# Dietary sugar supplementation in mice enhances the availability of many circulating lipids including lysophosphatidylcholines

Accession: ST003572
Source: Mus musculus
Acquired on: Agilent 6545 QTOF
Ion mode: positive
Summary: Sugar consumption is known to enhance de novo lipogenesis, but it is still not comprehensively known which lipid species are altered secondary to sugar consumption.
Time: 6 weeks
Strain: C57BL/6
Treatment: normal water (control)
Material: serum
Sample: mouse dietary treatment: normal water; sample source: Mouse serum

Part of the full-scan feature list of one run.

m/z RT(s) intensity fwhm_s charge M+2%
744.6 1074 1.7e3 2 1 -
242.9 1074 6.9e2 11 - -
789.6 1075 3.1e2 5 - -
1271.5 1075 3.1e2 2 - -
283.3 1076 9.4e2 25 - -
820.6 1076 9.0e2 5 - -
445.4 1076 1.5e3 8 - -
766.5 1076 1.1e3 7 1 -
660.5 1077 4.8e2 26 - -
446.4 1078 6.3e2 9 - -
264.9 1078 4.6e2 13 - -
837.6 1078 3.7e2 10 - -
704.5 1079 3.3e2 5 - -
820.6 1080 7.2e2 5 - -
902.6 1080 4.5e2 9 - -
919.6 1080 3.8e2 9 - -
814.6 1081 1.1e3 9 - -
821.6 1081 3.7e2 4 - -
664.5 1082 1.4e3 12 - -
765.6 1082 1.2e3 8 1 -
679.5 1082 9.5e2 7 - -
774.6 1082 4.0e2 12 - -
637.5 1082 3.8e2 5 - -
752.6 1082 2.9e2 6 - -
658.5 1082 1.5e3 5 - -
360.4 1082 6.9e2 6 - -
608.5 1083 3.3e2 5 - -
820.5 1084 1.5e3 8 1 -
563.5 1084 1.1e3 6 1 -
613.5 1084 7.8e2 5 - -
585.5 1084 6.7e2 7 1 -
659.5 1084 5.5e2 9 - -
877.7 1084 4.3e2 6 - -
428.4 1084 4.2e2 5 - -
888.5 1084 4.0e2 5 - -
607.5 1084 3.6e2 3 - -
1492.9 1084 9.8e2 7 1 -
863.7 1084 6.2e2 7 1 -
824.6 1084 4.1e2 2 - -
769.9 1085 3.5e2 5 - -
501.4 1085 3.7e2 3 - -
905.5 1085 2.5e2 5 - -
1470.9 1086 9.7e2 6 1 -
794.6 1086 3.7e2 7 - -
768.9 1086 8.7e2 6 - -
689.5 1086 6.2e2 6 1 -
824.6 1086 4.9e2 5 - -
936.6 1086 3.3e2 7 - -
1494.9 1086 3.1e2 5 - -
567.4 1086 3.1e2 4 - -
500.4 1086 2.9e2 3 - -
769.4 1087 6.8e2 7 - -
159.0 1087 5.0e2 33 - -
369.4 1087 3.1e2 3 - -
788.6 1089 5.4e2 6 - -
1109.7 1089 3.9e2 3 - -
748.5 1089 3.4e2 7 - -
665.5 1089 2.5e2 4 - -
680.5 1090 4.8e2 14 - -
893.6 1090 2.8e2 5 - -
450.4 1093 2.9e2 4 - -
746.6 1094 6.3e2 12 - -
429.4 1094 3.1e2 10 - -
788.6 1094 3.0e2 3 - -
822.5 1095 1.6e3 6 1 -
784.6 1095 5.1e2 5 - -
865.7 1095 4.9e2 6 - -
879.7 1095 3.4e2 3 - -
634.5 1095 1.6e3 2 1 -
801.6 1096 1.6e3 6 1 -
890.5 1096 4.4e2 3 - -
788.6 1096 3.0e2 3 - -
764.6 1096 4.1e2 6 - -
907.5 1096 3.6e2 6 - -
804.6 1096 2.7e2 2 - -
655.5 1097 1.3e3 6 1 -
337.3 1097 4.1e2 4 - -
824.6 1097 3.0e2 3 - -
484.4 1097 3.8e2 18 - -
800.6 1098 1.1e3 9 - -
656.5 1098 8.0e2 2 - -
686.6 1098 3.9e2 4 - -
758.6 1098 2.8e2 5 - -
822.6 1098 2.5e2 9 - -
539.5 1099 3.1e2 5 - -
227.0 1100 4.1e2 20 - -
575.5 1100 4.1e2 7 - -
796.6 1101 4.9e2 6 - -
750.6 1101 3.2e2 3 - -
1096.0 1101 2.9e2 4 - -
796.5 1103 9.3e2 7 - -
581.6 1103 3.9e2 6 - -
704.5 1103 3.5e2 10 - -
264.9 1103 4.8e2 24 - -
839.7 1103 3.4e2 8 - -
797.6 1105 4.3e2 13 - -
763.6 1106 4.5e2 14 - -
159.0 1106 5.0e2 20 - -
660.5 1106 3.6e2 3 - -
664.5 1107 4.6e2 6 - -
658.5 1107 3.5e2 4 - -
762.6 1107 8.0e2 13 - -
864.5 1108 3.5e2 6 - -
716.4 1108 2.9e2 7 - -
679.5 1108 3.9e2 5 - -
663.5 1109 1.1e3 5 - -
284.3 1110 3.3e2 6 - -
639.5 1111 3.2e2 5 - -
704.5 1111 3.3e2 24 - -
772.6 1112 4.5e2 11 - -
570.5 1112 4.0e2 5 - -
784.6 1112 2.7e2 4 - -
1507.9 1113 1.0e3 6 1 -
775.9 1113 9.9e2 7 1 -
776.4 1113 8.3e2 7 - -
569.5 1114 9.0e2 6 - -
484.4 1114 3.5e2 4 - -
529.5 1114 1.6e3 5 1 -
1484.9 1114 1.2e3 6 1 -
760.5 1114 4.8e2 230 - -
799.5 1114 4.0e2 6 - -
728.6 1115 1.2e3 6 - -
780.6 1115 1.0e3 5 1 -
895.6 1115 3.1e2 6 - -
776.6 1115 1.8e3 6 1 26
1506.9 1115 1.2e3 6 - -
705.5 1115 9.6e2 6 1 -
538.5 1115 3.0e2 4 - -
684.6 1116 1.6e3 6 1 -
833.7 1116 7.7e2 6 1 -
798.5 1116 7.1e2 7 - -
802.6 1116 4.6e2 5 - -
660.5 1116 4.0e2 21 - -
369.4 1116 2.8e2 5 - -
792.6 1116 2.3e2 3 - -
729.6 1117 5.9e2 7 - -
284.3 1117 3.4e2 3 - -
748.5 1117 3.2e2 7 - -
878.6 1118 3.7e2 8 - -
429.4 1118 3.5e2 6 - -
639.7 1119 3.0e2 3 - -
990.7 1120 3.0e2 3 - -
836.6 1121 2.4e2 4 - -
581.4 1124 3.8e2 4 - -
264.9 1124 3.8e2 10 - -
159.0 1124 4.0e2 6 - -
774.5 1125 5.7e2 7 1 -
730.6 1125 1.8e3 7 1 -
784.6 1125 1.0e3 5 1 -
580.4 1126 8.4e2 6 - -
716.4 1126 3.5e2 20 - -
753.5 1126 1.6e3 3 - -
804.6 1126 4.1e2 4 - -
639.5 1127 4.6e2 4 - -
792.6 1128 7.0e2 2 - -
537.5 1128 3.8e2 7 - -
528.4 1128 3.5e2 61 - -
756.6 1128 6.0e2 5 - -
794.6 1129 4.1e2 8 - -
520.5 1129 3.9e2 4 - -
770.4 1130 5.6e2 7 - -
792.6 1130 1.7e3 3 1 -
821.4 1130 3.6e2 3 - -
748.5 1130 2.5e2 4 - -
814.6 1131 4.6e2 22 - -
944.7 1131 4.3e2 6 - -
1363.9 1131 1.6e3 6 1 -
753.4 1131 1.1e3 7 - -
1325.9 1131 8.4e2 4 1 -
607.4 1131 7.3e2 5 1 -
283.3 1132 6.0e2 6 - -
743.4 1132 5.0e2 4 - -
883.4 1132 3.4e2 4 - -
945.7 1132 3.4e2 5 - -
771.4 1133 3.2e2 3 - -
660.5 1134 6.6e2 4 1 -
532.5 1134 4.0e2 4 - -
660.6 1136 7.3e2 4 - -
665.5 1136 1.1e3 4 1 -
610.2 1136 5.1e2 6 - -
808.7 1137 6.0e2 6 1 -
704.5 1137 3.5e2 24 - -
799.7 1137 3.3e2 4 - -
830.6 1137 1.7e3 5 1 -
264.9 1137 5.0e2 18 - -
588.5 1137 4.6e2 4 - -
802.6 1138 3.5e2 6 - -
892.5 1139 4.2e2 17 - -
283.3 1139 6.5e2 5 - -
788.6 1139 5.3e2 13 - -
369.4 1139 3.0e2 8 - -
484.4 1140 3.8e2 10 - -
760.5 1141 3.8e2 21 - -
624.6 1141 3.0e2 4 - -
159.0 1141 3.4e2 29 - -
575.5 1142 4.3e2 4 - -
313.3 1142 4.2e2 3 - -
631.5 1143 1.2e3 6 1 -
610.5 1144 1.8e3 6 1 -
866.7 1144 5.9e2 7 - -
